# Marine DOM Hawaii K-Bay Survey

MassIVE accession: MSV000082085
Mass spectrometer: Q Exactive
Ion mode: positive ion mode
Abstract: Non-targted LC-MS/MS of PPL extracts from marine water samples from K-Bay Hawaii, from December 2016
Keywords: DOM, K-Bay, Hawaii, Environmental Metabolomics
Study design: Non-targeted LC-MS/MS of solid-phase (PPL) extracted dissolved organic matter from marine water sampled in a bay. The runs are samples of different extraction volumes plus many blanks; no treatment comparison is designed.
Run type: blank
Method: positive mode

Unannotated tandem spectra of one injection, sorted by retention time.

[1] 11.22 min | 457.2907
75.9852  1 / 159.2071  1 / 171.0049  6 / 183.1358  2 / 184.8889  11 / 189.0164  2 / 195.9923  1 / 241.1782  2 / 252.8761  9 / 253.8754  2 / 288.1395  2 / 289.1424  4 / 315.1556  25 / 316.1600  7 / 376.3189  3 / 457.2926  100

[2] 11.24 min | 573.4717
249.1936  21 / 250.1969  3 / 292.1990  84 / 293.2022  15 / 513.4388  10 / 514.4414  5 / 573.4714  100

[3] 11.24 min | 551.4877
87.0442  30 / 210.1853  100 / 211.1885  16 / 227.2119  38 / 228.2155  4 / 270.2185  4 / 474.4318  3 / 491.4570  7 / 492.4609  4

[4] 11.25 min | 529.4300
90.9767  39 / 158.9642  26 / 226.9518  26 / 250.1776  100 / 251.1808  14

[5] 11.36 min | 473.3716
135.0030  4 / 136.8348  1 / 184.8892  10 / 191.1154  21 / 210.1100  20 / 211.1142  1 / 252.8773  6 / 269.8665  2 / 316.2268  2 / 320.8654  2 / 337.8530  1 / 441.0810  1 / 473.3730  100

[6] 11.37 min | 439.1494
87.0442  24 / 90.9766  5 / 116.0527  7 / 172.1154  10 / 173.1187  4 / 371.1630  100 / 372.1668  31 / 399.2113  14

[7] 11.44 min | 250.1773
80.9479  3 / 107.9672  4 / 110.0599  3 / 113.9481  3 / 131.1077  3 / 133.9409  3 / 162.9265  3 / 182.8947  6 / 191.1188  3 / 192.1134  3 / 250.1777  100

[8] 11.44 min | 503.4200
90.9766  6 / 107.9668  4 / 129.9873  3 / 133.0857  3 / 158.9646  3 / 194.1152  24 / 194.2403  2 / 221.9781  2 / 232.9474  2 / 245.9791  2 / 302.2454  8 / 304.2599  10 / 336.2332  7 / 337.2352  2 / 407.3372  4 / 426.1333  2 / 457.2791  2 / 503.4181  100

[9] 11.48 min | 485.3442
80.9478  2 / 90.9765  4 / 107.9664  11 / 118.8939  2 / 129.9874  13 / 158.9637  2 / 178.2217  2 / 208.8190  2 / 217.1042  3 / 237.9852  2 / 249.2002  2 / 302.2436  4 / 305.2404  2 / 485.3404  100

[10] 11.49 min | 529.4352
90.9767  21 / 158.9642  19 / 194.1153  1 / 210.1849  2 / 211.1885  2 / 226.9516  16 / 248.1620  4 / 249.1665  1 / 393.1860  1 / 466.4466  1 / 529.4351  100

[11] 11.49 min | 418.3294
90.9768  2 / 107.9670  5 / 129.9877  9 / 274.2141  3 / 302.2449  100 / 303.2483  27 / 418.3312  18

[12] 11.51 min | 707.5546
217.1049  100 / 218.1079  8 / 439.2028  2 / 495.2675  4 / 513.4384  9 / 514.4471  5 / 607.3988  2 / 707.5551  51

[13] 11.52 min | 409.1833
89.0421  4 / 116.0529  79 / 117.0568  5 / 128.1435  3 / 172.1155  100 / 173.1190  11 / 204.0877  22 / 205.0909  2

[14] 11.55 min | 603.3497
89.0592  1 / 129.9872  1 / 162.9984  2 / 180.0714  1 / 216.8559  1 / 284.2661  2 / 323.1837  2 / 332.9129  2 / 557.5015  2 / 603.3499  100

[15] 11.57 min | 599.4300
89.0597  3 / 90.9767  19 / 107.9669  4 / 133.0859  2 / 158.9642  17 / 226.9517  23 / 243.9414  4 / 250.1776  100 / 251.1811  18 / 559.5186  16

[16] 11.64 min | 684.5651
87.0441  2 / 194.1151  1 / 226.9510  1 / 403.2931  35 / 404.2963  9 / 457.3771  1 / 513.4388  18 / 514.4421  7 / 684.5650  100

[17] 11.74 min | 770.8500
90.9767  33 / 158.9644  47 / 226.9516  100 / 227.9554  4 / 294.9391  5 / 362.9263  23 / 430.9126  11

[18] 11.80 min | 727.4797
82.0950  2 / 89.0597  3 / 90.9768  5 / 184.8903  4 / 226.9512  3 / 229.8738  3 / 252.8769  11 / 320.8636  4 / 375.1100  2 / 388.8517  3 / 649.2781  3 / 686.4444  15 / 687.4413  3 / 727.4797  100

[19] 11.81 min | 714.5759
89.0598  1 / 90.9768  1 / 91.9268  1 / 158.9641  1 / 201.9361  1 / 224.1267  2 / 226.9517  2 / 385.1768  2 / 433.3031  38 / 434.3077  11 / 453.4870  1 / 513.4391  20 / 514.4392  9 / 619.1378  1 / 714.5759  100

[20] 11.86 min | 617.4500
90.9765  15 / 107.9669  18 / 112.0756  12 / 158.9641  20 / 160.9055  10 / 226.9520  23 / 252.9846  10 / 279.0069  10 / 320.2553  100 / 336.2536  20 / 413.2085  14 / 527.5988  10

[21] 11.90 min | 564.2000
87.0443  3 / 89.0599  3 / 90.9767  14 / 107.9664  12 / 144.8965  3 / 158.9640  6 / 209.1171  27 / 210.1209  7 / 226.9518  3 / 237.1124  23 / 238.1153  13 / 243.9431  4 / 281.2940  32 / 282.2787  96 / 299.3048  19 / 309.3259  24 / 310.3100  100 / 327.3371  19 / 380.3488  3 / 409.4020  3 / 457.4054  3 / 473.1388  3

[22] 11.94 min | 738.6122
79.0154  4 / 87.0442  33 / 90.9766  6 / 162.9982  10 / 425.2312  4 / 456.3510  4 / 459.3568  40 / 511.4218  18 / 738.6101  100

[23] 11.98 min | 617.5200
115.8720  1 / 202.9742  1 / 286.9981  1 / 287.7551  2 / 320.2558  19 / 336.2505  9 / 425.3279  2 / 617.5211  100

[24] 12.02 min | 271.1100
90.9765  6 / 94.0200  4 / 124.0881  7 / 135.0028  100 / 148.0863  19 / 149.0711  5 / 162.9979  34 / 184.8889  7 / 189.1137  6 / 204.0598  4 / 225.1099  9 / 230.1403  99 / 231.1232  42 / 254.2477  18

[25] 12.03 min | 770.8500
90.9766  41 / 158.9642  54 / 226.9515  100 / 227.9552  4 / 294.9395  5 / 362.9262  21 / 430.9131  11

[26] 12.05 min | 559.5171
90.9768  1 / 91.9268  1 / 158.9641  1 / 162.9978  1 / 226.9521  1 / 278.2086  23 / 279.2119  4 / 320.9018  1 / 323.0073  1 / 357.1475  1 / 414.7717  1 / 559.5173  100

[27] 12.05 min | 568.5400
90.9768  10 / 129.9876  4 / 158.9644  8 / 210.1853  100 / 211.1884  16 / 226.9518  9 / 227.2119  24 / 227.9559  3 / 228.2146  4 / 228.9566  5 / 474.4287  7 / 475.4317  3 / 491.4570  18 / 492.4601  8

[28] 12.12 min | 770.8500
90.9767  36 / 158.9641  46 / 226.9517  100 / 227.9550  4 / 294.9387  4 / 362.9265  22 / 430.9131  14

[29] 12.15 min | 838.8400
87.0442  8 / 90.9767  30 / 158.9642  49 / 226.9517  100 / 227.9544  5 / 294.9379  5 / 362.9265  27 / 430.9145  22 / 583.2527  4

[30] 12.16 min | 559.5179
90.9766  2 / 91.9270  1 / 129.9871  1 / 135.0027  1 / 210.1855  3 / 226.9515  1 / 227.2121  1 / 250.1779  14 / 251.1822  1 / 278.2086  9 / 279.2121  1 / 357.1476  1 / 559.5175  100

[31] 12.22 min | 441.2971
87.0442  21 / 90.9765  8 / 170.0299  9 / 236.8431  4 / 441.2984  100

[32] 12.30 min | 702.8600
87.0442  3 / 90.9767  38 / 158.9642  46 / 226.9517  100 / 227.9547  4 / 294.9385  5 / 362.9265  19 / 430.9140  5

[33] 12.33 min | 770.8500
90.9767  35 / 158.9641  48 / 226.9516  100 / 227.9554  5 / 294.9394  4 / 362.9264  20 / 430.9135  12

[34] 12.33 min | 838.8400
87.0442  5 / 90.9766  28 / 158.9642  41 / 226.9516  100 / 227.9548  5 / 294.9396  5 / 362.9264  23 / 430.9129  17 / 583.2490  3

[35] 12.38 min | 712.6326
88.8730  1 / 193.9830  1 / 226.9529  2 / 269.0651  1 / 400.2204  2 / 431.3620  27 / 432.3648  6 / 457.3766  24 / 458.3790  8 / 507.6950  1 / 712.6323  100

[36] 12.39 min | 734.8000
90.9767  41 / 158.9642  51 / 226.9516  100 / 294.9384  2 / 362.9264  16

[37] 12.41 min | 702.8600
87.0442  3 / 90.9766  37 / 156.1752  3 / 158.9642  50 / 226.9516  100 / 227.9546  4 / 294.9385  4 / 362.9265  20 / 363.9309  2 / 430.9136  5

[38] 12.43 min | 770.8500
90.9767  34 / 158.9642  47 / 226.9516  100 / 227.9548  4 / 294.9386  4 / 362.9264  23 / 430.9135  11

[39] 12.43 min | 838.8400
87.0443  3 / 90.9767  28 / 158.9642  45 / 226.9517  100 / 227.9548  3 / 294.9402  5 / 362.9264  28 / 363.9304  2 / 430.9136  21 / 583.2523  3

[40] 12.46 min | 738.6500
87.0440  8 / 90.9765  2 / 117.0909  2 / 162.9986  2 / 226.9510  1 / 263.9545  1 / 457.3766  50 / 458.3808  13 / 738.6479  100

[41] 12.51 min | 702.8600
87.0443  4 / 90.9767  40 / 156.1745  3 / 158.9642  50 / 226.9517  100 / 227.9552  5 / 294.9383  5 / 362.9265  20 / 430.9130  5

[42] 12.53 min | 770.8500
90.9766  33 / 158.9642  49 / 226.9516  100 / 227.9547  4 / 294.9376  5 / 362.9260  20 / 430.9137  10

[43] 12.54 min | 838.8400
87.0441  4 / 90.9767  29 / 158.9641  44 / 226.9516  100 / 227.9563  4 / 294.9378  4 / 362.9266  24 / 363.9296  2 / 430.9139  20 / 431.9167  3 / 498.8997  2 / 583.2499  3

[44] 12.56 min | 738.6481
457.3762  57 / 458.3794  18 / 738.6479  100

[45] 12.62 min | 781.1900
87.0441  11 / 90.9768  2 / 91.9258  1 / 104.8535  1 / 112.1109  1 / 156.8207  1 / 186.7958  1 / 198.0279  1 / 226.9518  2 / 441.3714  1 / 481.7793  1 / 485.2566  1 / 516.9234  1 / 631.8651  1 / 665.0737  1 / 708.0322  1 / 781.1878  100

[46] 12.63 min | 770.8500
90.9766  35 / 158.9641  51 / 226.9516  100 / 227.9552  3 / 294.9374  3 / 362.9264  22 / 430.9139  11

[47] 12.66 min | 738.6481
457.3763  51 / 458.3793  15 / 738.6478  100

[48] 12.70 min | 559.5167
82.9454  1 / 85.9354  1 / 90.0489  1 / 90.9769  3 / 135.0027  1 / 143.1602  1 / 158.9641  2 / 162.9962  1 / 218.9212  1 / 226.9519  1 / 349.2842  1 / 357.1453  1 / 519.2618  12 / 559.5172  100

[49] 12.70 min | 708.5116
226.9513  3 / 327.0779  14 / 328.0818  2 / 383.1409  31 / 384.1431  8 / 439.2033  57 / 440.2065  17 / 495.2658  100 / 496.2689  42 / 551.3282  49 / 552.3317  23 / 607.3915  48 / 608.3939  26 / 663.4538  36 / 664.4575  28

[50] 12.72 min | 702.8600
87.0442  5 / 90.9767  38 / 158.9642  49 / 226.9517  100 / 227.9552  4 / 294.9380  5 / 362.9266  19 / 430.9131  4

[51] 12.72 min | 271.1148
90.9764  2 / 97.8865  2 / 124.0869  3 / 135.0029  61 / 136.0065  2 / 148.0869  9 / 162.9981  14 / 189.1144  3 / 212.2007  2 / 225.1102  3 / 230.1404  39 / 231.1244  19 / 254.2475  10 / 271.1150  100

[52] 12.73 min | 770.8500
90.9767  34 / 109.0761  3 / 158.9642  48 / 226.9517  100 / 227.9540  4 / 294.9385  4 / 362.9264  23 / 430.9146  11

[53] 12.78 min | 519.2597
80.9479  2 / 87.0439  4 / 90.9766  5 / 95.8731  1 / 101.0690  1 / 109.1020  1 / 154.1227  1 / 158.9643  1 / 162.9976  4 / 168.8214  1 / 170.8152  1 / 193.8957  1 / 196.9409  1 / 216.9223  2 / 226.9515  1 / 230.9853  2 / 238.2164  35 / 239.2197  6 / 255.2421  4 / 502.4613  1 / 515.3320  1 / 519.2607  100

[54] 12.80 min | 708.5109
327.0777  13 / 328.0809  2 / 383.1408  32 / 384.1436  9 / 439.2032  59 / 440.2066  17 / 495.2656  100 / 496.2688  38 / 551.3283  50 / 552.3318  21 / 607.3908  51 / 608.3945  27 / 663.4539  38 / 664.4571  24

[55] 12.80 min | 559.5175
90.9766  4 / 121.1018  1 / 135.0027  1 / 158.9642  2 / 194.1152  6 / 199.8636  1 / 226.9515  1 / 298.1661  1 / 345.9961  1 / 357.1492  1 / 380.7982  1 / 519.2606  28 / 559.5172  100

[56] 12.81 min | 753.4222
87.0441  18 / 90.9769  4 / 226.9521  2 / 685.4354  100 / 686.4387  69

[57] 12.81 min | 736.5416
75.1001  29 / 87.0439  7 / 90.9769  62 / 91.8831  5 / 107.9669  26 / 158.9640  74 / 226.9515  100 / 243.9416  32 / 304.0847  6 / 311.9282  7 / 362.9251  9 / 520.4382  11

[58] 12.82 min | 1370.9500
79.8917  3 / 90.0759  3 / 90.9768  6 / 93.0258  3 / 226.9512  9 / 383.1423  17 / 439.2001  36 / 440.2052  5 / 495.2668  100 / 496.2694  16 / 551.3265  53 / 552.3260  5 / 607.3919  53 / 608.3952  14 / 663.4548  72 / 664.4598  26 / 708.5088  4 / 988.6832  5 / 1011.3119  5 / 1132.8888  5

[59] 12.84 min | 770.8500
90.9767  38 / 158.9641  48 / 226.9516  100 / 227.9549  4 / 294.9383  3 / 362.9265  20 / 363.9302  2 / 430.9140  9

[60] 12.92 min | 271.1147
90.9766  2 / 124.0871  3 / 135.0029  63 / 136.0063  3 / 148.0868  8 / 149.0711  4 / 162.9982  14 / 189.1127  2 / 222.0129  2 / 222.0440  2 / 225.1104  4 / 230.0894  3 / 230.1403  41 / 231.1236  21 / 249.1994  2 / 254.2480  11 / 271.1153  100
